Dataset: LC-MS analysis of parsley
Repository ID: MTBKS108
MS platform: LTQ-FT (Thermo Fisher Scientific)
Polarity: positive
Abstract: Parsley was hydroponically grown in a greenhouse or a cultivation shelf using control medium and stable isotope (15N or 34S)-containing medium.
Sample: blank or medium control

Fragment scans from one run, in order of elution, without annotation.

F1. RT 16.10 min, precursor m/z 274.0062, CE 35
#m/z  Abundance
257.0033  0.21
256.1245  0.63
245.7596  0.14
243.9432  0.14
232.9083  1.00
230.2865  0.12
227.8056  0.13
217.1063  0.19
211.1407  0.16
201.9383  0.20
191.2420  0.16
187.0747  0.07
184.0108  0.04
181.2169  0.06
178.0487  0.09
175.1431  0.09
165.1303  0.04
162.9898  0.23
161.0360  0.25
150.1842  0.09
137.1410  0.06
136.1740  0.08
123.1315  0.20
111.1176  0.13
93.0937  0.15
78.9486  0.06

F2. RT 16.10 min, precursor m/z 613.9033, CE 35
#m/z  Abundance
596.6724  0.40
572.3703  0.32
568.2800  1.00
356.0599  0.26
354.9012  0.35
270.9982  0.32

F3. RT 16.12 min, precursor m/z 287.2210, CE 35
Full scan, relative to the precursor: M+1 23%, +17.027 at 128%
#m/z  Abundance
272.0993  0.04
271.0789  0.09
270.0977  0.28
269.1026  1.00
257.1026  0.05
254.9819  0.16
251.1408  0.06
246.2413  0.35
243.0682  0.06
229.0623  0.05
225.0146  0.18
222.9512  0.10
221.1331  0.05
217.0982  0.10
211.1797  0.05
205.2187  0.06
203.0905  0.11
199.2457  0.24
196.0464  0.08
186.9776  0.20
177.0694  0.08
175.0187  0.25
160.9474  0.10
151.0423  0.05
124.9477  0.16
109.0461  0.05
99.0795  0.06

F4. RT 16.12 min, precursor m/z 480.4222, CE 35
#m/z  Abundance
466.8158  0.91
461.9544  0.17
437.0558  0.73
433.6559  1.00
406.8291  0.41
394.9784  0.52
392.0677  0.41
383.0283  0.92
379.3388  0.27
322.8128  0.27
236.8778  0.47

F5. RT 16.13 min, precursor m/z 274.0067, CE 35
#m/z  Abundance
259.1788  0.18
257.1356  0.74
255.8824  0.39
255.0029  0.05
253.7667  0.19
250.8561  0.12
245.1465  0.16
243.1688  0.08
241.7884  0.27
232.9593  1.00
231.1640  0.05
230.2769  0.06
228.2506  0.24
227.2354  0.05
204.0550  0.08
184.1053  0.06
177.2206  0.20
175.0854  0.12
170.9963  0.11
164.1375  0.07
163.0711  0.55
161.0958  0.06
151.1179  0.13
149.9663  0.10
149.0607  0.29
135.0554  0.10
123.1488  0.09
112.9753  0.11
108.8696  0.06
96.1113  0.05
95.0469  0.13
92.9868  0.13

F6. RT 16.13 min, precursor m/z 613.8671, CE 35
#m/z  Abundance
595.4927  0.45
586.9600  0.28
578.0793  1.00
476.1639  0.18
358.1654  0.70
357.2485  0.38
270.1437  0.45
245.1166  0.64

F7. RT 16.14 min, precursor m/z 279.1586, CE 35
#m/z  Abundance
261.0475  0.17
243.2740  0.07
237.9966  0.18
232.9673  0.09
205.0077  1.00
166.9650  0.06
149.0106  0.47

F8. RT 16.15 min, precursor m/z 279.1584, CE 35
#m/z  Abundance
261.0473  0.07
238.0671  0.13
204.8278  1.00
166.8507  0.07
149.0325  0.30

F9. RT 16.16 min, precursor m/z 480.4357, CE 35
#m/z  Abundance
466.1535  0.18
463.4577  0.17
462.2200  0.61
455.7207  0.41
443.9821  0.33
438.6919  0.39
435.0063  0.49
433.7447  0.23
421.0481  0.55
409.0366  0.19
402.9460  0.15
390.3986  0.17
365.0458  1.00
293.0691  0.26
195.1289  0.19

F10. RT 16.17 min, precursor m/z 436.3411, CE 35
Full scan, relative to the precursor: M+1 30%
#m/z  Abundance
414.0450  0.05
395.8375  0.05
392.0791  1.00
391.3976  0.56
260.8326  0.04

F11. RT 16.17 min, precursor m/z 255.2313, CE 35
#m/z  Abundance
237.1165  1.00
227.1358  0.06
214.0214  0.05
199.1402  0.05
161.0040  0.05
156.1231  0.04
130.0932  0.30
123.0728  0.05
121.0443  0.04
81.0050  0.05

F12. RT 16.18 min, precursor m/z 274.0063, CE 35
#m/z  Abundance
257.1104  0.12
256.0669  1.00
255.2621  0.75
245.9407  0.09
244.9746  0.04
232.8293  0.71
230.8768  0.09
228.0499  0.33
217.1027  0.37
199.8095  0.12
192.1822  0.08
177.2200  0.11
175.1482  0.14
171.1393  0.23
164.1775  0.10
163.1085  0.41
161.8866  0.04
161.1708  0.12
157.1324  0.29
150.0974  0.06
149.1548  0.21
144.9681  0.31
135.0564  0.11
123.0273  0.08

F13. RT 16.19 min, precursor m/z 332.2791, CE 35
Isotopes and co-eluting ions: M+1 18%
#m/z  Abundance
314.8213  0.86
314.0367  1.00
313.3485  0.05
299.9818  0.12
291.7859  0.24
290.8376  0.83
289.0085  0.18
285.7122  0.16
272.9041  0.56
271.9939  0.11
255.9333  0.33
253.9995  0.13
252.7266  0.09
251.9774  0.06
243.9456  0.06
190.8169  0.06
149.1005  0.08
122.9958  0.08
82.9330  0.07

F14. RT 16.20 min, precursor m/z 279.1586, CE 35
#m/z  Abundance
260.9843  0.11
237.9048  0.21
221.2014  0.04
204.8900  1.00
167.0312  0.10
148.9101  0.35

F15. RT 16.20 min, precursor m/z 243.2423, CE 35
#m/z  Abundance
231.0455  0.06
226.8179  0.06
225.1082  0.60
201.8218  0.21
200.9929  0.12
198.1766  1.00
171.0911  0.04
152.8610  0.06
135.0210  0.04

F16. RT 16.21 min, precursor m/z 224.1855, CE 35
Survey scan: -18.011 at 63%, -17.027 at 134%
#m/z  Abundance
208.1161  0.32
207.0502  1.00
205.8740  0.13
182.9195  0.75
177.9011  0.09

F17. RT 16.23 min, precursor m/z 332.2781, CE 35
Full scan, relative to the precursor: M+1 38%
#m/z  Abundance
316.2570  0.06
313.9071  1.00
307.7691  0.08
305.8229  0.05
303.9987  0.18
297.0116  0.08
291.9378  0.06
290.9167  0.98
290.2527  0.28
287.8329  0.07
287.1356  0.28
285.0849  0.18
272.9786  0.17
272.2916  0.10
268.9947  0.08
267.9746  0.08
260.1180  0.07
255.8482  0.16
254.0957  0.11
253.1627  0.13
235.0020  0.27
229.1904  0.09
218.0124  0.07
209.9183  0.06
191.2352  0.07
177.0182  0.07
171.1508  0.04
169.1819  0.05
127.0369  0.05

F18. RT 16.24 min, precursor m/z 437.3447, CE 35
#m/z  Abundance
392.0517  1.00
391.2219  0.20

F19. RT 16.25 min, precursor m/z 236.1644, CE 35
#m/z  Abundance
166.0290  1.00
151.1193  0.08

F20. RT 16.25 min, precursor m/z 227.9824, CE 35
#m/z  Abundance
211.1347  0.06
210.1329  0.12
186.9274  1.00

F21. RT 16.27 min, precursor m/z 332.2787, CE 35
#m/z  Abundance
314.0251  1.00
299.9448  0.15
297.3008  0.04
290.9165  0.48
288.1326  0.09
287.3399  0.04
285.9593  0.09
272.9153  0.24
269.0587  0.41
265.0851  0.05
256.0158  0.08
180.9722  0.06
127.9536  0.05
99.0457  0.04

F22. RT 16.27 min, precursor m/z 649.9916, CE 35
#m/z  Abundance
551.1334  1.00

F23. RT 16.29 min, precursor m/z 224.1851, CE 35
#m/z  Abundance
209.8923  0.07
207.9761  0.41
207.0705  1.00
205.8625  0.16
200.8653  0.08
182.9302  0.97
177.9558  0.08

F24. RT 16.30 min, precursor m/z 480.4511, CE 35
#m/z  Abundance
462.3876  0.33
435.5334  0.99
417.8292  0.45
406.8887  0.36
392.6780  0.34
391.8298  0.71
387.9671  0.39
379.1447  0.37
374.9542  0.36
371.1342  1.00

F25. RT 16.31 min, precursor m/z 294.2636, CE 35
#m/z  Abundance
249.1104  1.00

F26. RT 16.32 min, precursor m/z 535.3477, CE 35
#m/z  Abundance
519.3140  1.00
298.6715  0.06
281.0660  0.49
267.0450  0.11

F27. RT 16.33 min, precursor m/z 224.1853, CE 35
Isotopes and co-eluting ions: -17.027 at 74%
#m/z  Abundance
208.0384  0.36
207.0780  1.00
205.9053  0.14
182.9344  0.90
178.0789  0.05

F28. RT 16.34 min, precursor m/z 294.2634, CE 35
#m/z  Abundance
249.0343  1.00

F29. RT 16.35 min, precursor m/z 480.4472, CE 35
#m/z  Abundance
463.2163  0.47
461.9088  0.39
438.9395  0.72
433.9857  0.31
424.7185  0.24
410.7276  0.33
392.9078  0.30
391.0294  0.23
382.0356  1.00
380.1889  0.30
287.0412  0.51

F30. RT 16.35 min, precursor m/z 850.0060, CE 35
#m/z  Abundance
719.2599  1.00

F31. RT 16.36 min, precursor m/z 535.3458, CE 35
#m/z  Abundance
519.3727  1.00
518.7450  0.06
298.7713  0.05
281.1609  0.46
267.0645  0.14

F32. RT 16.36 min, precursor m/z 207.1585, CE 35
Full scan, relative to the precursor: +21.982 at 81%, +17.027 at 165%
#m/z  Abundance
190.9854  0.06
189.1122  0.09
151.0979  1.00
145.0620  0.31
132.9927  0.61
88.9729  0.21

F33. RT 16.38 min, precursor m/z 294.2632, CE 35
#m/z  Abundance
249.0969  1.00

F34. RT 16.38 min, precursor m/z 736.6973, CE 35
#m/z  Abundance
719.2348  0.36
695.7390  0.45
664.4277  1.00
605.8796  0.74

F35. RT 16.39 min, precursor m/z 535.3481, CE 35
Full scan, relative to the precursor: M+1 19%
#m/z  Abundance
519.3309  1.00
281.1201  0.44
267.1060  0.10

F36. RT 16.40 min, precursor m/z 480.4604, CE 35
#m/z  Abundance
464.2021  0.46
463.0401  0.60
444.0197  0.26
441.8200  0.48
439.8674  0.37
435.0872  0.24
434.3179  0.29
433.4313  0.46
420.6768  0.83
393.6816  1.00
381.8797  0.33
306.0435  0.53

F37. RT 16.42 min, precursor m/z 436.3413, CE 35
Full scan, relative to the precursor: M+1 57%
#m/z  Abundance
390.9389  1.00

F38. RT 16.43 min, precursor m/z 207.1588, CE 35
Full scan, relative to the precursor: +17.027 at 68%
#m/z  Abundance
189.1099  0.09
160.9789  0.05
150.9971  1.00
145.0123  0.36
132.9303  0.57
89.0126  0.23

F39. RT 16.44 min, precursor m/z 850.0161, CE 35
#m/z  Abundance
803.6669  1.00

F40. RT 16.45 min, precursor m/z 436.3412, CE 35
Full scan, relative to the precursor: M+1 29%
#m/z  Abundance
390.9902  1.00
278.8131  0.04
